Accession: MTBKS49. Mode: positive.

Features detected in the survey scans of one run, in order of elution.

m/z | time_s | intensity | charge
690.327 | 236 | 7.4e1 | -
530.251 | 237 | 1.0e2 | -
207.140 | 237 | 9.9e1 | -
354.120 | 237 | 1.5e2 | -
498.261 | 237 | 8.3e1 | 1
355.117 | 237 | 7.5e1 | -
365.025 | 237 | 6.8e1 | -
178.990 | 237 | 5.0e1 | -
432.279 | 238 | 5.3e1 | -
202.129 | 238 | 6.8e1 | -
114.960 | 238 | 5.8e1 | -
128.952 | 238 | 4.6e1 | -
149.934 | 239 | 5.7e1 | -
145.955 | 240 | 1.1e2 | -
141.960 | 240 | 8.9e1 | -
140.953 | 241 | 7.6e1 | -
147.937 | 241 | 6.6e1 | -
1263.238 | 242 | 1.6e2 | -
682.073 | 242 | 1.1e2 | -
633.166 | 242 | 1.1e2 | -
1265.235 | 242 | 9.8e1 | -
503.192 | 242 | 7.6e1 | 1
465.699 | 242 | 7.4e1 | -
603.140 | 242 | 4.8e1 | -
719.058 | 242 | 4.7e1 | -
416.187 | 242 | 4.6e1 | -
665.116 | 242 | 2.2e2 | 1
518.016 | 242 | 1.7e2 | -
722.084 | 242 | 1.1e2 | 1
983.130 | 242 | 9.0e1 | -
1306.234 | 242 | 8.8e1 | -
399.997 | 242 | 8.5e1 | -
379.031 | 242 | 7.8e1 | -
676.084 | 242 | 6.3e1 | -
755.039 | 242 | 6.2e1 | -
679.073 | 242 | 4.3e1 | -
480.168 | 243 | 1.2e2 | -
301.033 | 243 | 6.1e1 | -
384.028 | 243 | 5.4e1 | -
565.159 | 244 | 5.5e1 | -
251.092 | 245 | 1.0e2 | -
595.165 | 245 | 8.9e1 | -
177.055 | 245 | 7.8e1 | -
297.085 | 245 | 4.3e1 | -
202.128 | 246 | 6.6e1 | -
319.116 | 246 | 5.5e1 | -
200.094 | 246 | 5.4e1 | -
207.066 | 246 | 1.5e2 | 1
156.991 | 246 | 5.0e1 | -
787.235 | 247 | 1.3e2 | -
218.102 | 247 | 1.0e2 | -
788.227 | 247 | 4.5e1 | -
711.224 | 247 | 1.1e2 | -
479.124 | 248 | 5.8e1 | -
130.968 | 248 | 4.4e1 | -
164.021 | 249 | 1.5e2 | -
140.994 | 249 | 1.1e2 | -
609.113 | 249 | 8.9e1 | -
154.968 | 249 | 7.9e1 | -
105.038 | 249 | 6.6e1 | -
182.964 | 249 | 5.9e1 | -
741.231 | 249 | 1.7e2 | 1
139.989 | 249 | 7.2e1 | -
125.967 | 249 | 6.2e1 | -
142.989 | 250 | 4.8e1 | -
178.992 | 250 | 4.6e1 | -
746.315 | 251 | 7.6e1 | 1
491.034 | 251 | 1.0e2 | -
505.032 | 251 | 6.7e1 | -
699.094 | 252 | 2.1e2 | 1
599.198 | 252 | 1.4e2 | -
622.124 | 252 | 1.2e2 | 2
460.027 | 252 | 1.2e2 | -
162.096 | 252 | 1.0e2 | -
1648.341 | 252 | 1.0e2 | 1
625.627 | 252 | 8.2e1 | -
501.053 | 252 | 7.0e1 | -
1238.250 | 252 | 6.9e1 | -
532.048 | 252 | 6.2e1 | -
145.050 | 252 | 5.5e1 | -
237.188 | 252 | 1.9e2 | -
598.408 | 252 | 1.9e2 | -
1211.320 | 252 | 1.8e2 | 1
235.848 | 252 | 1.7e2 | -
1843.422 | 252 | 1.4e2 | 1
235.969 | 252 | 1.3e2 | -
596.558 | 252 | 1.0e2 | -
644.094 | 252 | 9.2e1 | -
1836.418 | 252 | 7.8e1 | 1
703.059 | 252 | 6.4e1 | -
971.205 | 252 | 5.6e1 | -
991.104 | 252 | 4.9e1 | -
1542.320 | 252 | 4.4e1 | -
633.130 | 253 | 1.5e2 | -
1568.370 | 253 | 7.1e1 | -
231.052 | 253 | 5.9e1 | -
487.098 | 253 | 5.5e1 | -
377.056 | 253 | 4.6e1 | -
127.040 | 253 | 4.5e1 | -
972.221 | 253 | 4.3e1 | -
379.055 | 253 | 1.1e2 | -
811.151 | 253 | 7.5e1 | -
601.191 | 253 | 7.2e1 | -
723.056 | 254 | 6.9e1 | -
514.257 | 254 | 7.1e1 | -
827.158 | 254 | 6.7e1 | -
1098.200 | 254 | 6.2e1 | -
722.055 | 254 | 6.0e1 | -
662.095 | 254 | 5.5e1 | -
303.048 | 255 | 1.3e2 | -
544.053 | 255 | 1.1e2 | -
1189.339 | 255 | 9.6e1 | -
589.078 | 255 | 9.4e1 | -
695.111 | 255 | 8.0e1 | 1
712.126 | 255 | 6.1e1 | -
177.054 | 255 | 5.7e1 | -
1037.199 | 255 | 5.0e1 | -
638.635 | 256 | 1.2e2 | -
251.091 | 256 | 1.2e2 | -
1241.331 | 256 | 9.3e1 | -
771.231 | 256 | 9.0e1 | -
1065.219 | 256 | 9.0e1 | -
1132.211 | 256 | 7.8e1 | -
1110.190 | 256 | 4.7e1 | -
948.156 | 256 | 4.5e1 | -
519.048 | 256 | 1.9e2 | -
1303.283 | 256 | 1.4e2 | 1
1899.439 | 256 | 1.1e2 | 1
631.193 | 256 | 1.1e2 | -
639.129 | 256 | 1.0e2 | -
717.070 | 256 | 6.2e1 | -
725.096 | 256 | 5.5e1 | 1
1066.209 | 256 | 5.2e1 | -
678.093 | 257 | 2.1e2 | 1
317.066 | 257 | 1.5e2 | -
681.101 | 257 | 1.3e2 | -
1143.222 | 257 | 1.3e2 | 1
521.040 | 257 | 1.1e2 | -
560.073 | 257 | 9.3e1 | -
730.100 | 257 | 8.3e1 | -
731.108 | 257 | 8.2e1 | -
674.103 | 257 | 7.9e1 | -
562.063 | 257 | 6.7e1 | -
738.441 | 257 | 6.0e1 | -
535.050 | 257 | 5.8e1 | -
657.175 | 257 | 5.5e1 | -
1146.233 | 257 | 5.0e1 | -
527.176 | 257 | 4.8e1 | -
443.299 | 257 | 1.9e2 | -
683.099 | 257 | 6.5e1 | -
753.072 | 257 | 4.4e1 | -
140.995 | 258 | 7.9e1 | -
1289.263 | 258 | 1.0e2 | -
147.936 | 258 | 5.9e1 | -
484.248 | 258 | 5.8e1 | -
1407.302 | 258 | 5.6e1 | -
1261.255 | 259 | 2.0e2 | 1
617.174 | 259 | 1.4e2 | 1
719.064 | 259 | 7.4e1 | -
1403.136 | 259 | 6.5e1 | -
969.164 | 259 | 5.3e1 | -
1274.246 | 259 | 2.2e2 | -
565.161 | 259 | 2.0e2 | -
576.260 | 259 | 1.9e2 | -
502.024 | 259 | 1.8e2 | 1
543.256 | 259 | 1.5e2 | -
706.087 | 259 | 1.4e2 | 1
671.082 | 259 | 1.4e2 | -
950.126 | 259 | 1.4e2 | 1
592.252 | 259 | 1.1e2 | -
946.136 | 259 | 8.2e1 | -
379.032 | 259 | 8.2e1 | -
560.268 | 259 | 7.9e1 | -
660.085 | 259 | 7.0e1 | -
967.163 | 259 | 6.8e1 | -
385.022 | 259 | 6.5e1 | -
737.048 | 259 | 5.5e1 | -
993.191 | 259 | 4.5e1 | -
738.048 | 259 | 4.4e1 | -
1260.277 | 259 | 4.3e1 | -
542.251 | 260 | 1.2e2 | -
1070.187 | 260 | 9.1e1 | -
617.348 | 260 | 7.3e1 | -
547.255 | 260 | 6.6e1 | -
784.136 | 260 | 5.7e1 | -
460.027 | 260 | 7.6e1 | -
562.244 | 260 | 6.2e1 | 1
528.229 | 260 | 5.4e1 | -
182.962 | 260 | 4.5e1 | -
505.030 | 260 | 4.3e1 | -
513.241 | 261 | 1.3e2 | -
146.064 | 261 | 5.6e1 | -
771.237 | 262 | 1.7e2 | 1
317.062 | 262 | 6.8e1 | -
141.962 | 262 | 9.1e1 | -
519.040 | 262 | 4.5e1 | -
617.159 | 263 | 6.2e1 | -
579.172 | 263 | 4.9e1 | -
697.108 | 263 | 6.4e1 | -
182.962 | 264 | 4.8e1 | -
177.057 | 264 | 4.8e1 | -
484.244 | 265 | 2.0e2 | 1
160.044 | 265 | 2.0e2 | -
365.116 | 265 | 1.9e2 | -
206.082 | 265 | 1.6e2 | -
233.093 | 265 | 1.4e2 | -
223.109 | 265 | 1.3e2 | -
399.025 | 265 | 9.7e1 | -
333.094 | 265 | 8.4e1 | -
681.170 | 265 | 2.2e2 | 1
401.023 | 265 | 4.6e1 | -
135.118 | 266 | 5.1e1 | -
399.121 | 267 | 1.0e2 | -
237.071 | 267 | 7.8e1 | -
411.141 | 267 | 5.4e1 | -
420.757 | 268 | 8.2e1 | -
177.054 | 268 | 4.9e1 | -
741.228 | 269 | 1.0e2 | -
207.140 | 269 | 1.7e2 | -
438.239 | 269 | 1.7e2 | -
189.129 | 269 | 5.3e1 | -
165.056 | 270 | 1.0e2 | -
140.996 | 270 | 8.0e1 | -
147.937 | 270 | 5.9e1 | -
178.990 | 270 | 4.5e1 | -
711.185 | 270 | 1.7e2 | 1
147.045 | 270 | 1.1e2 | -
181.124 | 270 | 7.4e1 | -
114.961 | 270 | 4.8e1 | -
707.060 | 271 | 9.6e1 | -
704.058 | 271 | 6.6e1 | -
1066.216 | 272 | 1.0e2 | -
718.153 | 272 | 9.3e1 | -
705.058 | 272 | 8.1e1 | -
1503.849 | 272 | 6.7e1 | -
1064.198 | 272 | 2.2e2 | -
342.214 | 272 | 1.6e2 | -
434.876 | 272 | 1.5e2 | -
959.279 | 272 | 1.4e2 | -
582.560 | 272 | 1.3e2 | -
163.133 | 272 | 1.1e2 | -
1285.232 | 272 | 1.1e2 | 1
580.412 | 272 | 1.0e2 | -
1359.333 | 272 | 9.3e1 | -
1206.276 | 272 | 9.3e1 | 1
348.175 | 272 | 9.2e1 | -
1346.256 | 272 | 8.9e1 | 1
1163.357 | 272 | 8.8e1 | 1
1283.227 | 272 | 8.7e1 | 1
1282.229 | 272 | 6.2e1 | -
646.104 | 272 | 6.2e1 | 1
585.195 | 272 | 6.1e1 | -
695.133 | 272 | 6.0e1 | -
1279.222 | 272 | 5.6e1 | -
1850.365 | 272 | 5.5e1 | 1
582.696 | 272 | 5.4e1 | -
1798.456 | 272 | 5.3e1 | -
548.071 | 272 | 4.6e1 | -
1918.330 | 272 | 4.4e1 | -
1157.344 | 273 | 2.0e2 | -
1212.262 | 273 | 1.5e2 | -
288.061 | 273 | 1.0e2 | -
1195.302 | 273 | 8.6e1 | 1
1792.941 | 273 | 8.6e1 | -
1206.255 | 273 | 8.2e1 | 1
1764.480 | 273 | 6.6e1 | 1
531.830 | 273 | 6.4e1 | 2
1847.372 | 273 | 6.0e1 | -
1159.346 | 273 | 5.9e1 | -
697.153 | 273 | 5.8e1 | -
1642.363 | 273 | 5.1e1 | -
1281.242 | 273 | 4.9e1 | -
437.148 | 273 | 4.3e1 | -
1210.264 | 273 | 1.6e2 | -
683.096 | 273 | 1.3e2 | -
1503.337 | 273 | 8.5e1 | 1
1788.438 | 273 | 7.6e1 | 1
1212.747 | 273 | 5.3e1 | 1
674.114 | 274 | 1.9e2 | -
694.133 | 274 | 1.8e2 | 1
683.102 | 274 | 1.4e2 | -
719.149 | 274 | 1.3e2 | -
439.249 | 274 | 9.4e1 | -
735.317 | 274 | 5.8e1 | -
701.056 | 274 | 5.4e1 | 1
637.095 | 274 | 4.6e1 | -
595.169 | 274 | 2.1e2 | 1
528.062 | 274 | 1.5e2 | 1
573.087 | 274 | 1.4e2 | 1
533.055 | 274 | 1.3e2 | -
449.109 | 274 | 1.1e2 | -
534.058 | 274 | 8.5e1 | -
206.083 | 274 | 5.2e1 | -
635.095 | 275 | 9.8e1 | -
633.098 | 275 | 6.4e1 | -
503.193 | 276 | 2.1e2 | -
1243.286 | 277 | 1.8e2 | 1
1099.218 | 277 | 1.1e2 | 1
1098.223 | 277 | 8.6e1 | -
1275.281 | 277 | 8.4e1 | -
1273.285 | 277 | 1.6e2 | -
708.128 | 277 | 1.6e2 | -
1127.230 | 277 | 1.4e2 | 1
631.167 | 277 | 1.3e2 | -
707.124 | 277 | 1.2e2 | -
747.162 | 277 | 1.2e2 | -
317.067 | 277 | 1.1e2 | -
724.142 | 277 | 1.1e2 | -
749.162 | 277 | 9.0e1 | -
713.116 | 277 | 8.8e1 | -
951.162 | 277 | 8.1e1 | -
545.203 | 277 | 7.9e1 | -
662.103 | 277 | 7.4e1 | -
953.161 | 277 | 6.5e1 | -
748.174 | 277 | 5.6e1 | -
734.079 | 277 | 4.8e1 | -
202.125 | 277 | 4.7e1 | -
710.126 | 277 | 4.5e1 | -
303.051 | 278 | 2.1e2 | -
711.119 | 278 | 1.7e2 | -
558.071 | 278 | 9.4e1 | -
983.160 | 278 | 8.7e1 | -
512.205 | 278 | 8.0e1 | -
219.103 | 278 | 7.8e1 | -
625.168 | 278 | 6.3e1 | -
737.072 | 278 | 6.2e1 | -
460.120 | 278 | 7.3e1 | -
334.024 | 278 | 6.5e1 | -
292.998 | 278 | 5.9e1 | -
165.055 | 278 | 4.3e1 | -
147.046 | 279 | 1.6e2 | -
783.314 | 279 | 5.6e1 | -
182.961 | 279 | 5.2e1 | -
308.090 | 279 | 5.2e1 | -
133.977 | 280 | 4.6e1 | -
322.991 | 280 | 6.5e1 | -
322.212 | 281 | 2.1e2 | -
130.067 | 281 | 9.4e1 | -
292.082 | 281 | 6.0e1 | -
603.207 | 281 | 5.9e1 | -
114.962 | 281 | 4.8e1 | -
142.992 | 282 | 4.4e1 | -
305.974 | 283 | 6.4e1 | -
137.966 | 283 | 6.2e1 | -
147.933 | 283 | 5.7e1 | -
576.258 | 283 | 4.4e1 | -
527.266 | 283 | 4.8e1 | -
343.118 | 284 | 6.8e1 | -
373.130 | 284 | 1.2e2 | -
458.125 | 284 | 5.5e1 | -
128.953 | 284 | 5.4e1 | -
325.109 | 285 | 1.3e2 | -
489.141 | 285 | 1.2e2 | -
500.262 | 285 | 1.1e2 | -
140.956 | 285 | 9.8e1 | -
561.078 | 285 | 5.5e1 | -
459.128 | 285 | 4.3e1 | -
471.138 | 285 | 1.1e2 | -
292.199 | 285 | 8.6e1 | -
145.955 | 286 | 1.0e2 | -
116.965 | 286 | 4.3e1 | -
139.988 | 287 | 5.9e1 | -
338.981 | 287 | 7.0e1 | -
451.111 | 287 | 6.3e1 | -
541.184 | 288 | 2.2e2 | -
147.046 | 288 | 1.6e2 | -
147.936 | 288 | 5.8e1 | -
419.089 | 288 | 5.4e1 | -
337.110 | 288 | 5.0e1 | -
512.211 | 289 | 1.9e2 | -
415.975 | 289 | 8.5e1 | -
759.169 | 289 | 1.4e2 | -
833.247 | 289 | 9.6e1 | -
1417.258 | 290 | 2.1e2 | -
703.155 | 290 | 2.0e2 | 1
730.090 | 290 | 1.9e2 | 1
1419.268 | 290 | 1.7e2 | 1
379.042 | 290 | 1.6e2 | -
358.115 | 290 | 1.3e2 | -
715.030 | 290 | 1.1e2 | -
734.084 | 290 | 1.1e2 | -
392.045 | 290 | 1.0e2 | -
789.130 | 290 | 1.0e2 | -
776.099 | 290 | 9.7e1 | -
771.109 | 290 | 9.0e1 | -
477.035 | 290 | 7.8e1 | -
531.038 | 290 | 5.9e1 | -
369.013 | 290 | 5.2e1 | -
767.113 | 290 | 5.0e1 | -
207.489 | 290 | 2.0e2 | -
399.010 | 290 | 1.7e2 | -
603.066 | 290 | 1.1e2 | -
373.072 | 290 | 1.1e2 | -
226.083 | 290 | 1.0e2 | -
412.010 | 290 | 5.9e1 | -
415.019 | 290 | 5.7e1 | -
251.183 | 290 | 5.2e1 | -
601.057 | 290 | 5.1e1 | -
809.329 | 291 | 1.0e2 | -
325.057 | 291 | 9.4e1 | -
